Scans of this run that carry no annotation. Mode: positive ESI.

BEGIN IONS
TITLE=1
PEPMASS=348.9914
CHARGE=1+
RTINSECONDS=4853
340.2637 16
333.9369 6
332.2261 22
331.3084 100
321.3479 10
317.1770 8
314.2675 7
313.3836 21
303.2738 13
299.1771 16
293.2955 9
291.1899 28
290.1963 18
289.0630 25
288.1901 7
277.0354 9
272.9823 12
266.9684 10
262.9875 16
260.9990 4
243.1252 10
232.0778 20
225.8069 8
223.1596 27
213.2717 5
205.0856 29
195.0687 28
193.2490 10
186.0858 16
181.1316 5
145.1255 6
141.0303 12
135.0231 8
133.0921 6
95.0159 5
86.0761 13
END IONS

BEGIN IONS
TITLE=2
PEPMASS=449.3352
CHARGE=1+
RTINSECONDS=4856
449.3333 24
433.3382 11
432.2950 20
431.4286 100
427.6786 3
421.3318 6
413.4206 8
408.3481 4
407.3116 4
405.3431 3
391.2733 35
390.3728 5
389.3271 17
385.3947 3
377.2869 4
375.1717 8
369.4475 8
364.2290 5
361.1933 10
347.3806 3
325.3721 4
322.2503 3
309.1686 20
308.2927 15
307.3615 12
291.1855 35
290.1813 34
289.2509 12
235.0988 5
211.1028 4
179.1554 7
143.1359 7
142.1465 29
134.9964 8
100.0938 5
86.1018 6
END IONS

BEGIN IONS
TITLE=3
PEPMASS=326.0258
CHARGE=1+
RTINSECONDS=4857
266.9892 100
266.0053 45
224.9787 36
223.9779 6
222.9940 3
END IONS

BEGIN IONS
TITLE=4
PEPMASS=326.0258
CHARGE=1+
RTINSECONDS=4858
309.3166 37
308.3556 68
307.3362 14
291.2709 11
290.0927 11
285.1485 4
284.1258 10
279.1907 5
270.1173 3
269.1946 9
268.1731 18
267.1203 43
266.0138 100
265.2112 5
263.2214 5
251.3121 3
248.2884 8
244.0507 3
240.9688 6
238.2299 11
223.2193 6
216.2058 6
214.0923 5
212.2434 6
209.1979 5
200.0378 9
183.0605 3
182.1026 13
179.2310 3
175.9361 6
173.0952 7
153.0750 3
139.1292 4
137.1004 3
132.1221 3
121.0460 4
END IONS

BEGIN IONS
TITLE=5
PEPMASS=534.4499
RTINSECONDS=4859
526.0263 9
519.1284 8
518.4059 8
517.5490 76
516.5051 100
513.2443 6
512.1550 8
499.5330 19
498.1634 7
493.4384 9
492.3582 16
490.5649 11
488.0846 8
475.3732 27
474.4707 35
473.2884 8
452.5411 6
447.4130 8
445.4936 7
439.4708 14
434.4900 6
432.9793 10
431.5286 6
430.3687 6
405.1219 8
385.2993 6
362.2807 8
351.3637 6
327.1595 6
255.3130 8
250.9754 6
248.2871 6
219.2319 9
181.1038 9
179.1670 12
166.9066 6
END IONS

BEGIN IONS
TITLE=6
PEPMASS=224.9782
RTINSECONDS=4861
224.9787 100
207.9746 1
207.1846 1
207.1483 1
196.9655 3
184.9675 1
183.1128 2
180.0109 1
179.0268 5
166.9789 1
166.9572 13
164.9223 2
162.0000 3
156.0105 1
138.9844 1
138.0003 7
122.9898 1
108.9036 1
END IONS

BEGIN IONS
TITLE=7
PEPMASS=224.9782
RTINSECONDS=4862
208.1819 6
206.2588 9
197.1879 14
184.0829 20
183.1902 24
182.0430 2
180.0215 2
179.1449 100
165.2152 17
143.0928 10
141.0920 4
124.1523 2
85.0127 4
END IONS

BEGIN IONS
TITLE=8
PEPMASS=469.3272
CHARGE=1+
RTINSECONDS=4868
461.1812 5
452.4979 56
451.3299 55
441.6530 3
433.4296 6
425.3011 4
422.7871 2
411.4794 3
409.3384 37
407.3997 4
401.2847 3
395.2784 5
393.3813 3
390.4621 2
387.3114 3
386.0646 2
384.1521 7
380.9859 2
354.3750 3
330.2787 12
329.2495 100
309.1833 4
297.3032 3
287.1400 6
263.2908 2
228.2225 3
213.0968 2
185.1376 3
END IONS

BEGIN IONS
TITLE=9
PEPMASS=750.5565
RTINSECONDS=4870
733.6735 19
732.6556 56
719.6865 10
715.7231 16
714.5305 27
709.4234 15
708.4409 32
693.0530 23
692.2477 43
690.5767 41
689.7040 14
683.2123 14
679.0000 10
674.5437 14
665.4830 24
664.5662 12
663.8455 18
652.7262 34
640.2822 14
626.6771 20
621.3613 16
609.6586 32
607.5252 15
562.4803 23
557.3768 14
546.5650 11
509.4531 12
504.3646 17
494.4331 12
479.5314 16
390.3235 100
387.2686 10
368.1984 10
364.4414 28
361.3214 18
242.1639 12
END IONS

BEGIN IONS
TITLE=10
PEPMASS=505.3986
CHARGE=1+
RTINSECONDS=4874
497.6631 6
497.0495 8
496.0036 7
489.5693 7
488.5439 37
487.4865 100
473.3911 7
462.4641 3
461.4805 9
459.3990 8
449.4265 6
448.2928 6
447.3598 35
446.3049 4
445.2910 67
443.4424 6
434.4384 5
431.3050 10
429.5001 6
424.9985 6
423.2150 6
420.4047 6
419.5136 8
417.3565 7
391.1853 4
389.9453 6
387.9874 7
363.2524 7
337.3194 3
323.7576 5
305.3428 4
267.2637 8
263.2516 4
218.0318 4
173.0566 5
125.1640 3
END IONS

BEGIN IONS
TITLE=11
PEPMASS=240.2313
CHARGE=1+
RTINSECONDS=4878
223.1601 29
207.1037 2
200.0986 5
198.1179 3
196.1645 17
195.0842 10
194.1957 21
182.8904 3
181.8930 100
181.0670 91
180.1303 45
178.9785 8
168.1381 8
166.0294 7
156.1390 5
155.0139 3
154.0318 12
152.9894 7
151.9519 4
151.1289 3
141.9910 3
139.0383 5
129.0060 8
123.1138 2
116.1100 3
109.8564 4
108.8989 6
101.1325 4
100.1008 15
86.0988 18
END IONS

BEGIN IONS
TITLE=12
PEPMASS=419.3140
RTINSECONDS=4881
402.2712 15
401.4022 82
391.3734 8
384.4141 5
383.4690 10
378.1642 7
377.1855 14
376.4191 5
374.8532 11
373.4566 4
363.2991 5
361.1774 28
360.1429 13
359.2124 25
351.3110 7
341.1726 9
335.0869 5
333.7694 6
321.3065 6
307.2582 8
301.0935 8
293.2825 8
289.2282 7
275.1453 100
264.2295 7
261.1778 17
231.2090 4
229.7440 4
180.9472 9
179.0254 9
177.0992 5
151.1679 7
148.9962 22
141.0970 9
127.0354 65
106.9271 7
END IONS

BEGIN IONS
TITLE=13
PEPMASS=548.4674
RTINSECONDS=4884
540.2097 28
531.5303 95
530.5446 100
516.4948 6
513.5579 9
512.4288 10
506.5945 14
501.3802 6
494.4432 6
491.3846 11
490.4023 20
489.4659 28
487.4544 6
485.3954 12
475.5074 88
471.4115 10
463.2111 10
451.2061 7
448.2668 8
436.2893 8
435.5247 6
431.3944 11
430.4636 8
419.4646 21
418.3550 10
417.3485 6
415.3611 6
403.1524 6
378.4301 8
374.8410 6
327.1782 9
311.2849 6
306.2804 15
305.1555 19
298.8482 13
164.0489 6
END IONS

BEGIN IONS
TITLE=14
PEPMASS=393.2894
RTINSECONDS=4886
393.2929 100
335.1641 24
312.2101 6
297.2680 6
239.9212 7
239.2294 5
239.2189 6
179.0266 41
174.1082 6
169.0384 6
161.9993 8
155.0110 8
151.0286 11
150.0269 22
149.0231 26
138.0005 12
END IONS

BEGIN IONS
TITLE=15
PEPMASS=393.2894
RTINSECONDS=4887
384.4716 8
376.3428 22
375.3845 100
351.2654 6
349.3873 4
347.2974 11
335.2780 34
334.1853 7
333.2529 44
322.3822 6
319.3386 5
309.1803 5
305.2874 8
293.3324 4
281.2467 31
280.2613 26
275.2591 6
263.2115 12
261.3051 4
239.2303 6
235.0766 7
232.1713 4
185.0530 4
179.0638 13
167.0822 8
154.9413 9
151.0175 25
150.0061 31
149.0676 19
125.1063 5
123.0745 11
121.1124 9
114.0318 13
113.1526 15
72.0490 4
71.0620 6
END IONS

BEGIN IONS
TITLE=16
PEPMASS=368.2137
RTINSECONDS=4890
352.3297 4
351.2258 35
350.2892 100
340.3950 6
327.0307 8
326.1767 17
325.0515 9
324.2213 4
312.3544 4
310.1418 11
309.1711 44
308.1629 35
306.2660 8
305.0774 6
287.0971 16
285.2118 4
272.2468 4
261.3297 5
253.1856 4
252.1571 8
251.2218 5
238.1898 4
237.2408 4
234.1264 4
214.1302 5
208.1307 4
200.1241 11
196.2238 4
188.1452 6
187.0418 4
149.1201 4
148.0993 4
132.0488 83
106.1226 21
97.0251 4
88.1022 4
END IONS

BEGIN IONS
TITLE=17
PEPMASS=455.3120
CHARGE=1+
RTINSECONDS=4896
455.3109 100
360.9792 6
315.1573 9
241.2459 5
109.1003 7
END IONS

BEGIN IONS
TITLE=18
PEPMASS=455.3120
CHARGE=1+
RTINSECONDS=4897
446.7123 17
437.5227 100
436.4438 15
427.4282 5
423.3527 14
419.5088 8
413.2478 19
409.4396 6
397.3882 34
396.3777 20
395.3097 78
383.3145 14
381.2719 18
373.1135 7
371.2099 13
370.0786 9
368.3558 6
353.2182 5
341.2080 14
325.2207 23
315.2611 14
289.1931 8
286.9945 6
281.2686 14
275.1674 6
273.2882 6
253.1719 5
245.1024 6
243.2685 6
227.1012 12
207.1834 10
201.2050 6
199.1966 5
191.2131 5
187.1521 6
166.0919 10
END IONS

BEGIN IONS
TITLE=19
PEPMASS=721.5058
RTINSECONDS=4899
705.7744 10
704.8665 25
703.7500 100
702.6574 25
686.6699 18
685.6675 12
679.9802 11
675.7739 24
665.5581 25
664.4598 19
663.5536 9
662.4854 22
661.4959 85
658.6465 12
654.3021 15
652.6031 15
647.5062 12
637.3779 11
636.4644 12
634.0477 9
606.7913 17
605.4801 19
597.7507 24
595.4691 10
569.1339 10
563.6396 10
562.2356 15
533.4211 11
499.8457 9
465.5306 10
460.3762 11
425.0344 10
420.4587 9
386.4225 10
343.2817 10
287.0451 10
END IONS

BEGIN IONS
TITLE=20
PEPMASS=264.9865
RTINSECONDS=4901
264.9864 69
247.9728 4
224.9786 29
223.9779 71
222.9765 100
221.9924 9
207.0029 6
181.0237 2
END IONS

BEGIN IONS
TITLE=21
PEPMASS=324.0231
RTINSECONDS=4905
307.2889 52
306.2229 100
305.3812 68
296.1633 22
292.2230 6
291.2571 8
289.2049 4
288.1830 13
287.2595 16
286.1516 4
281.2349 5
278.1245 15
277.2823 10
267.1753 15
266.0611 39
265.0144 52
264.0664 61
261.9916 4
261.0972 16
245.2039 9
236.0717 6
225.0934 8
219.1159 5
212.1940 8
201.0822 5
180.9570 4
180.0166 9
179.1295 24
176.0788 10
165.1900 7
162.9533 6
155.1389 4
151.9775 8
145.0279 4
139.0606 4
114.0210 6
END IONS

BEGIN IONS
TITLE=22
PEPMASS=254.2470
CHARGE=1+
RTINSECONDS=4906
238.1755 4
237.2296 25
236.2603 100
227.0714 4
226.1342 24
212.2148 29
211.2121 12
208.9876 10
208.1922 7
196.8710 3
196.1224 17
194.2214 24
192.1783 9
189.1432 3
187.0675 11
180.1143 6
173.0418 11
172.0859 10
170.1675 4
169.2005 8
168.1585 3
162.0917 3
151.0041 2
143.1371 5
140.0858 3
137.9187 3
137.1298 8
136.0169 4
127.9958 3
100.1039 24
87.0019 6
86.0807 17
69.9790 5
END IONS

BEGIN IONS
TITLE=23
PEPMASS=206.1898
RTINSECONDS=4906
206.1901 100
180.2019 1
164.9929 2
115.0702 1
END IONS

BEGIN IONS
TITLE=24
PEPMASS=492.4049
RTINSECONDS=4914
483.8264 32
475.3873 56
474.4180 100
458.0107 6
456.4677 28
449.2084 10
448.2969 6
447.3325 63
435.4042 10
434.3411 18
433.2614 14
432.2834 41
430.4277 5
429.7325 5
424.2126 9
419.0216 7
411.1464 7
410.2216 7
407.2626 22
404.3578 19
393.7051 6
392.3839 9
391.0656 12
380.4320 5
375.2213 6
346.2635 7
344.0178 6
307.1072 8
301.1810 10
296.3488 8
271.3003 13
270.3018 25
267.1117 5
204.8271 9
169.0309 6
152.1469 7
END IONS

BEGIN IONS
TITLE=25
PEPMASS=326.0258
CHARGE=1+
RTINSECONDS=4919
266.9892 100
266.0053 41
224.9786 34
223.9779 5
222.9937 4
END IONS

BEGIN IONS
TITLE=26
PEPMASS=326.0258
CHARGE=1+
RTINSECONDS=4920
317.2507 8
309.1525 18
308.3766 100
307.2856 31
298.3018 10
291.1754 3
289.2758 10
284.1170 8
282.1663 4
281.2194 5
280.3389 4
279.2076 4
269.0688 6
268.1837 46
267.1041 71
265.9794 66
265.1029 11
258.8436 3
253.1588 3
252.2904 5
240.1784 6
228.2555 3
225.0121 5
223.2411 4
222.1044 3
212.1861 5
193.0912 3
183.9914 2
183.0594 6
182.0925 7
180.9787 4
176.8251 5
140.0861 6
135.9335 3
126.0549 7
115.9000 3
END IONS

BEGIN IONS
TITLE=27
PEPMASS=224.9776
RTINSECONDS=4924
224.9787 100
207.1856 1
197.0370 1
196.9654 1
184.9671 1
183.9737 1
183.1129 2
179.0267 6
166.9784 1
166.9572 14
164.9222 2
162.0005 2
138.0003 4
END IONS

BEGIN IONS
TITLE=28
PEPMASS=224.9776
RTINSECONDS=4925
208.0880 9
207.1029 100
197.0908 30
196.1654 2
192.2105 3
189.1057 10
184.0221 29
183.1129 17
181.0096 3
179.0372 67
171.1847 10
169.1186 9
165.1807 15
163.1855 6
161.1903 7
155.1003 4
151.0997 6
137.0807 11
133.0983 7
123.1018 16
107.1202 10
95.1042 5
80.9285 2
END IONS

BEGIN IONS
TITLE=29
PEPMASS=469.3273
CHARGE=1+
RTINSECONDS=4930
460.9950 7
453.3360 3
452.4579 74
451.3551 71
441.5128 4
439.4767 4
437.3950 7
434.3091 4
433.5224 10
425.4314 5
423.2819 8
412.4433 9
411.2884 10
410.3425 20
409.1666 53
387.2905 4
384.3148 4
381.3636 5
371.1866 4
339.6522 4
337.3649 7
330.2968 19
329.2270 100
287.1810 5
283.3267 8
263.2233 5
213.0646 5
199.0885 6
189.1202 5
END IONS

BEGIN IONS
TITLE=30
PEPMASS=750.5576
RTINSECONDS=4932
734.6133 32
733.6400 19
732.7799 82
719.3822 21
714.8736 17
711.3776 15
706.3798 17
704.7640 34
693.7188 17
692.8799 17
691.6359 38
690.7495 41
665.6133 19
664.9075 16
663.6791 26
652.6884 23
651.9251 15
648.3958 13
626.8096 53
624.4934 15
609.5895 21
605.7953 12
591.0383 44
569.2396 14
536.5219 13
523.5276 19
507.6514 15
494.9522 19
493.4937 17
479.5618 26
469.4651 16
468.3690 13
458.2078 14
390.3820 100
387.2815 28
269.1125 12
END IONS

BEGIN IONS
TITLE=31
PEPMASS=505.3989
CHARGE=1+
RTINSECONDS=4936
497.0023 21
491.0368 5
489.3520 4
488.5052 31
487.5119 100
477.4608 4
470.2937 3
464.4242 4
463.4445 6
448.2551 3
447.1987 26
446.1895 7
445.2432 30
423.2569 4
421.1598 4
420.2156 10
417.2637 9
416.0030 5
413.3596 5
405.4744 10
400.4085 3
394.0179 4
391.2896 5
374.0916 4
345.7479 3
342.3411 6
311.3388 4
299.1435 5
294.1764 4
282.1278 4
255.2868 3
241.2538 4
221.1656 7
196.9578 4
193.1027 4
151.0975 5
END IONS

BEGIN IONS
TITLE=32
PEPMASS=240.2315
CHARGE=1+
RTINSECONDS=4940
223.2449 42
222.2267 45
207.2549 19
205.1494 9
199.0641 7
198.1335 6
194.2397 17
186.0935 7
181.9940 57
181.0353 100
180.0720 39
179.1396 9
154.1280 5
142.0917 7
141.0757 12
139.0755 3
138.0742 2
133.0101 10
123.0932 7
100.0770 27
81.9492 4
69.0406 6
END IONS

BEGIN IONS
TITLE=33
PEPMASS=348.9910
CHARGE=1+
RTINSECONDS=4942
334.9410 52
304.7092 48
288.9835 97
232.0213 52
179.0258 100
143.8874 48
137.9783 52
121.1006 59
112.0759 75
95.0851 85
END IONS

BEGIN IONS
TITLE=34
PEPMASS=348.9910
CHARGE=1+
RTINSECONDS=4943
342.1052 6
339.9536 15
331.3166 100
321.1968 4
320.3476 4
313.2740 45
307.1007 16
305.2490 28
292.2670 18
291.0764 32
289.1995 34
279.2725 13
267.1635 12
264.9716 4
262.8076 4
257.2059 21
251.2237 8
249.2732 8
233.0880 8
231.2840 10
209.1077 10
196.2274 4
195.1300 57
187.9939 4
180.1024 8
179.0368 3
168.1204 5
167.0410 7
147.1275 4
138.0727 11
133.1776 28
126.9882 6
123.0521 5
113.0946 7
98.9837 13
86.0428 26
END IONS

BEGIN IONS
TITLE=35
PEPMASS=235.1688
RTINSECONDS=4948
218.1578 13
207.2109 6
193.2028 18
191.0770 5
179.1974 12
175.1740 4
165.1271 2
161.1653 2
118.0534 100
END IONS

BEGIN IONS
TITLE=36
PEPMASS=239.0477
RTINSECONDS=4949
222.9095 4
222.1827 11
221.1877 76
211.0925 9
203.2049 10
197.0687 25
196.0709 11
195.1078 11
193.1293 10
182.1266 10
181.1697 19
178.9873 100
178.1702 2
177.1440 7
175.1808 2
163.1286 4
161.0364 3
138.0987 4
133.0500 40
124.1421 7
88.9491 10
END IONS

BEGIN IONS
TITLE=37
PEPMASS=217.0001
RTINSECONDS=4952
199.0689 64
192.1136 3
176.0448 10
171.1766 11
160.9365 4
157.9298 16
157.1318 100
155.1169 12
147.8493 4
131.0728 2
129.1684 10
115.1070 3
111.0598 8
83.1135 5
END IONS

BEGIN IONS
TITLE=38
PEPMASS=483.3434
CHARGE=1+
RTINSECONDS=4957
475.5515 11
474.7003 29
466.5186 59
465.5197 100
451.2746 4
448.4922 7
442.3705 6
441.2683 7
439.3814 6
427.3414 4
425.3536 37
424.3035 8
423.3598 38
421.7674 9
410.2501 7
409.3408 17
407.3484 5
402.3395 8
399.2284 8
398.1170 10
395.4337 9
384.2326 7
382.4713 5
380.4331 5
352.2837 7
343.2449 8
330.2351 6
329.2203 14
301.3726 4
283.2476 9
254.2874 9
235.1460 4
231.2249 6
227.1360 14
199.1456 7
171.0207 5
END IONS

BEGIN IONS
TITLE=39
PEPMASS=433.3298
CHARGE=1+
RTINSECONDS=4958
417.3608 7
416.3567 44
415.3019 77
413.3799 4
405.3980 5
397.3753 8
392.1580 6
391.3006 6
390.2980 5
387.2676 6
376.2738 8
375.2643 34
374.1082 7
373.1052 24
370.2421 6
352.4208 5
348.3875 7
346.2054 4
322.9250 46
320.9563 39
320.1233 7
319.1020 14
307.2879 56
293.1465 28
289.1574 100
275.1131 93
267.2681 4
251.1176 8
239.1535 5
231.0143 4
229.1165 5
148.9880 22
141.0508 74
139.0358 5
127.0306 47
99.0959 25
END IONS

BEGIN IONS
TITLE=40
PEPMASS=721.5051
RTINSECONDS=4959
705.6840 8
704.7377 51
703.5714 100
695.8212 9
692.0497 9
690.1068 9
686.7742 9
685.5896 11
675.5118 12
674.6306 10
673.4251 10
666.5197 16
664.5809 11
663.4953 29
661.3790 41
659.7540 11
636.4227 15
633.8919 9
608.5187 12
606.6403 14
597.7229 10
596.6982 13
595.4406 25
573.4833 14
560.5172 10
549.5217 9
533.2328 18
521.6187 10
494.5269 8
465.3330 8
457.4415 13
429.3842 8
381.3364 19
360.2519 11
355.2403 14
245.1247 9
END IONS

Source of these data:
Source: Papio anubis
Instrument: LTQ Orbitrap Velos (Thermo Scientific)
Study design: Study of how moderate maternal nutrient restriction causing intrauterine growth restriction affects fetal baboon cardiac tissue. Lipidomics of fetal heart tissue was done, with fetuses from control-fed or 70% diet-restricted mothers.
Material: fetal cardiac tissue
Dataset: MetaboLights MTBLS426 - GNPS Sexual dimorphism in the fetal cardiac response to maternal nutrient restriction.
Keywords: Papio anubis
Repository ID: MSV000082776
